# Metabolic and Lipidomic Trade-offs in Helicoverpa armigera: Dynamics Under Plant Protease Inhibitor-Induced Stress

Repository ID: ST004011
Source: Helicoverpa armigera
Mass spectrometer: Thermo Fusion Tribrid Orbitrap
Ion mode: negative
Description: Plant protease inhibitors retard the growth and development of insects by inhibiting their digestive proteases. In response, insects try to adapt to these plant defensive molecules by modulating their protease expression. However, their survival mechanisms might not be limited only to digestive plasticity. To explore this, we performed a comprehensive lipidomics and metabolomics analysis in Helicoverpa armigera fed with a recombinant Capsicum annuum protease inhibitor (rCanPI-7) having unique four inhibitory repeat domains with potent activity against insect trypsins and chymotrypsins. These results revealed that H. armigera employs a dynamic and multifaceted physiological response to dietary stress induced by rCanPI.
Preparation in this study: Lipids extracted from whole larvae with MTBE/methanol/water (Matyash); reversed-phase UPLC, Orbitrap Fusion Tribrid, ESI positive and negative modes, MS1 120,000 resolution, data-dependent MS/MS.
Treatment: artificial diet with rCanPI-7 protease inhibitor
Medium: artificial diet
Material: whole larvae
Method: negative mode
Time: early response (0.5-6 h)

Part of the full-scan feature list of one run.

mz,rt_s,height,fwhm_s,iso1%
570.8367,326,1.3e4,57,-
574.8486,326,1.2e4,102,-
638.8243,326,9.3e3,70,-
333.9380,328,1.8e4,111,-
398.1401,328,1.7e4,16,-
605.8879,328,1.5e4,93,-
662.8292,328,1.2e4,80,-
434.8621,328,1.1e4,64,-
647.8598,328,9.8e3,61,-
409.2959,330,4.1e4,16,30
500.8526,330,1.9e4,84,-
636.8282,330,1.6e4,79,-
772.8026,330,1.0e4,87,-
673.8758,330,9.7e3,82,-
537.9004,332,2.1e4,104,-
802.8169,332,1.3e4,39,-
689.3546,332,1.1e4,16,-
629.4403,332,1.1e4,64,-
542.1797,332,9.6e3,27,-
672.8593,333,3.7e4,55,-
583.4947,333,1.5e4,12,-
704.8155,333,1.5e4,50,-
311.2016,333,1.2e4,32,-
253.1445,333,9.8e3,220,-
650.8682,335,9.3e4,97,15
429.1949,335,7.9e4,18,-
718.8558,335,6.5e4,37,19
604.8717,335,4.4e4,180,-
350.8429,335,3.6e4,88,-
860.8476,335,2.7e4,25,-
253.2173,335,2.5e4,14,-
566.9030,335,1.9e4,181,-
667.5326,335,1.7e4,9,-
850.8190,335,1.7e4,27,-
445.1899,335,1.7e4,16,-
531.2763,335,1.3e4,20,-
594.8655,335,1.3e4,27,-
375.1850,335,9.9e3,16,-
786.8432,337,4.2e4,32,25
714.8440,337,4.0e4,91,15
854.8307,337,2.4e4,27,27
495.3152,337,2.1e4,21,36
734.8292,337,1.6e4,34,-
690.7805,337,1.6e4,57,-
758.7683,337,1.3e4,16,-
353.3061,337,1.2e4,36,-
579.8724,337,1.1e4,68,-
736.8290,337,1.0e4,18,-
746.8035,337,1.0e4,92,-
702.8779,337,9.6e3,37,-
480.8008,337,9.5e3,153,-
928.8350,337,9.4e3,28,-
792.8602,339,5.3e4,32,13
500.2080,339,3.8e4,16,28
782.8315,339,2.8e4,44,-
598.8540,339,2.6e4,172,-
740.8466,339,2.5e4,43,-
282.8555,339,2.0e4,136,-
808.8343,339,1.6e4,25,-
512.3593,339,1.4e4,20,-
730.8164,339,9.9e3,53,-
548.7884,339,9.7e3,57,-
568.1954,341,1.8e4,14,-
460.3046,341,1.5e4,18,-
532.8658,341,1.4e4,162,-
438.2076,341,1.3e4,30,-
876.5614,341,1.2e4,53,-
844.8022,341,1.1e4,36,-
784.8285,341,1.0e4,50,-
490.1793,341,1.0e4,14,-
418.2811,341,9.3e3,20,-
587.2994,342,3.5e4,18,-
853.2961,342,3.2e4,14,41
455.2110,342,3.0e4,25,-
921.2835,342,2.6e4,12,33
430.1983,342,1.5e4,21,-
665.3165,342,1.4e4,16,52
860.5664,342,1.2e4,25,50
847.2793,342,1.2e4,11,-
779.2918,342,1.2e4,11,-
983.2537,342,1.1e4,7,-
775.2801,342,1.0e4,7,-
589.2961,342,9.3e3,16,-
649.3337,344,8.5e4,14,34
717.3213,344,5.2e4,14,39
989.2708,344,1.9e4,14,49
1057.2581,344,1.6e4,12,-
571.3174,344,1.5e4,11,-
639.3049,344,1.1e4,9,-
496.9490,344,1.1e4,74,-
711.3048,344,9.2e3,11,-
785.3087,346,4.3e4,14,48
226.9659,346,1.2e4,122,-
715.3703,348,2.7e4,14,38
625.4691,348,1.2e4,25,-
457.3172,348,1.2e4,16,-
723.5441,348,1.0e4,18,-
721.5377,349,8.5e4,30,-
609.5100,349,5.9e4,11,44
485.2579,349,5.5e4,20,27
